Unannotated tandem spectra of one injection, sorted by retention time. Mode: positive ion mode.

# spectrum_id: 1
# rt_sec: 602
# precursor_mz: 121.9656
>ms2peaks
(121.9671 100)
(122.0764 22)
(122.0951 65)

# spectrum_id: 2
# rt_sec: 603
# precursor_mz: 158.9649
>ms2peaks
(86.0952 6)
(90.9779 100)
(112.1150 12)

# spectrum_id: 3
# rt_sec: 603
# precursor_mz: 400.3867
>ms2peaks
(163.0044 4)
(165.0692 6)
(184.2020 3)
(205.0923 3)
(232.2700 3)
(233.1257 5)
(242.1244 6)
(267.0668 4)
(310.9486 3)
(311.2943 100)
(312.2998 26)
(313.3006 9)
(398.2975 4)

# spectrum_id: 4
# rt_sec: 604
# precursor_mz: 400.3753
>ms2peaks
(80.9460 3)
(87.9786 3)
(90.9773 3)
(133.0743 3)
(162.9091 3)
(184.8917 5)
(190.8990 3)
(193.2056 4)
(204.0655 5)
(233.0400 4)
(266.0110 2)
(311.2274 4)
(311.2953 99)
(312.2665 4)
(312.2977 15)
(312.9900 2)
(318.9967 3)
(330.1400 3)
(353.2371 2)
(378.9739 2)
(398.3564 4)
(400.3796 100)

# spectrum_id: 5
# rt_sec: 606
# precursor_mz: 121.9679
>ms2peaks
(121.0748 25)
(121.9665 100)
(122.0723 20)
(122.0958 81)

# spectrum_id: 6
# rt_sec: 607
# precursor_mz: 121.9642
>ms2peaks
(83.0589 8)
(121.9647 100)

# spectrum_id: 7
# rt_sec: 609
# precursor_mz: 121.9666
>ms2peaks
(103.9578 12)
(121.9660 100)

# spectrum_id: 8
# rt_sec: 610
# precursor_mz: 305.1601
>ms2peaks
(87.9751 4)
(91.0533 14)
(151.0106 5)
(168.0286 5)
(169.0328 11)
(170.0323 3)
(189.9868 3)
(190.0190 5)
(191.0149 5)
(212.2409 7)
(213.2370 4)
(215.9909 5)
(258.0057 3)
(278.1107 3)
(303.1029 2)
(303.1428 14)
(305.1573 100)

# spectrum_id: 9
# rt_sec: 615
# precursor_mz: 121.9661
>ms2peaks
(121.9661 100)
(122.0711 26)
(122.1073 29)

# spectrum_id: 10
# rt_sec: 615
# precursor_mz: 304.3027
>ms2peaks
(82.0256 4)
(91.0535 4)
(113.0617 5)
(151.0201 6)
(163.0000 11)
(168.0343 19)
(175.1547 7)
(190.0196 18)
(212.2360 16)
(213.2339 7)
(226.1934 8)
(235.0343 4)
(258.0065 4)
(302.3015 14)
(302.7109 6)
(304.3020 100)

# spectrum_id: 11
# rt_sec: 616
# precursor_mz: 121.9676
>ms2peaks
(106.0639 13)
(121.9659 100)

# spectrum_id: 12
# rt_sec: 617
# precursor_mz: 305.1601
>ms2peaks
(87.9793 7)
(91.0558 8)
(95.0505 6)
(148.0083 5)
(151.0056 8)
(168.0415 10)
(170.0306 4)
(172.0023 8)
(186.1296 8)
(190.0204 17)
(212.2387 31)
(234.9841 7)
(236.0630 9)
(246.1581 5)
(258.0126 7)
(303.1454 18)
(305.1595 100)

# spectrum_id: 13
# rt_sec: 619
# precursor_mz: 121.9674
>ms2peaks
(93.7370 27)
(121.9671 100)

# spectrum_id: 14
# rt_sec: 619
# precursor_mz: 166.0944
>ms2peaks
(83.0606 7)
(84.0444 4)
(107.0566 3)
(108.0700 3)
(123.0668 4)
(123.0802 4)
(124.0871 100)
(125.0758 6)
(126.0753 4)
(148.0854 6)
(149.0802 7)
(150.0635 5)

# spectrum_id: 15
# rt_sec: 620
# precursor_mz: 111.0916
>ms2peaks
(110.0713 23)
(111.0453 3)
(111.0667 20)
(111.0924 100)

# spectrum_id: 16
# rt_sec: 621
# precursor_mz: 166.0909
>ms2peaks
(83.0620 6)
(84.0573 3)
(107.0598 3)
(123.0668 4)
(124.0636 7)
(124.0875 100)
(125.1012 6)
(148.0915 3)

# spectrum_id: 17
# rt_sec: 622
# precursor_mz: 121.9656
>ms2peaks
(82.0639 11)
(121.9657 100)

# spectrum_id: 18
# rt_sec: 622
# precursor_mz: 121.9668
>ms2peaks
(103.9652 9)
(121.9662 100)

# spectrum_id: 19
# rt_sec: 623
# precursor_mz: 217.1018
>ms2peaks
(80.9468 26)
(82.9444 5)
(90.9785 17)
(148.9885 9)
(159.0612 5)
(177.1211 6)
(217.1047 100)

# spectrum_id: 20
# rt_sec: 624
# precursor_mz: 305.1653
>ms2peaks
(91.0556 49)
(125.0313 44)
(151.0148 30)
(168.0392 100)
(170.0279 39)
(174.0031 30)
(190.0204 87)
(198.0818 24)
(212.2354 71)
(213.2512 40)
(247.0570 29)
(261.1436 31)
(303.1415 77)
(303.3047 33)

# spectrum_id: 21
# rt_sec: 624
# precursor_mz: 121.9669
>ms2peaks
(82.0545 6)
(103.9532 4)
(121.9668 100)

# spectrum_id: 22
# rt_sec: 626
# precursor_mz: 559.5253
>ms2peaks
(87.0422 61)
(126.0259 51)
(157.1223 54)
(203.1326 49)
(218.0163 31)
(226.9507 100)
(233.0302 30)
(274.2656 40)
(278.9457 30)
(288.9491 39)
(326.8696 36)
(361.2207 33)
(373.0901 43)
(393.0199 39)
(413.1296 33)
(422.9620 34)
(516.3280 33)
(556.2574 47)
(556.4160 36)
(557.2542 47)
(557.5084 30)
(557.9215 44)

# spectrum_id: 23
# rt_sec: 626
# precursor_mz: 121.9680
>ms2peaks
(121.9676 100)
(122.0582 17)
(122.0708 31)
(122.0954 22)

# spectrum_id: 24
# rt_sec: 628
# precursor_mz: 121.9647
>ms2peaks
(103.9523 14)
(105.0719 20)
(121.9664 100)

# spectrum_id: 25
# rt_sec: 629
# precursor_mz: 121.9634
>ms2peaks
(121.0589 18)
(121.9644 100)
(122.0721 22)
(122.1027 57)

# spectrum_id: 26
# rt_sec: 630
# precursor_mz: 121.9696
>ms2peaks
(103.6165 100)

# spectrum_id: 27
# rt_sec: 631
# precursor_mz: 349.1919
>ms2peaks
(135.1179 31)
(187.0940 16)
(250.1467 17)
(281.0851 18)
(331.1908 30)
(347.1715 100)

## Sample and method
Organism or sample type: Homo sapiens
MS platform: maXis impact HD
Sample: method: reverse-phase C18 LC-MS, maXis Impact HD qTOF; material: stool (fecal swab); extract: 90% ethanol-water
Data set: American Gut Phase 1 - Metabolomics
Accession: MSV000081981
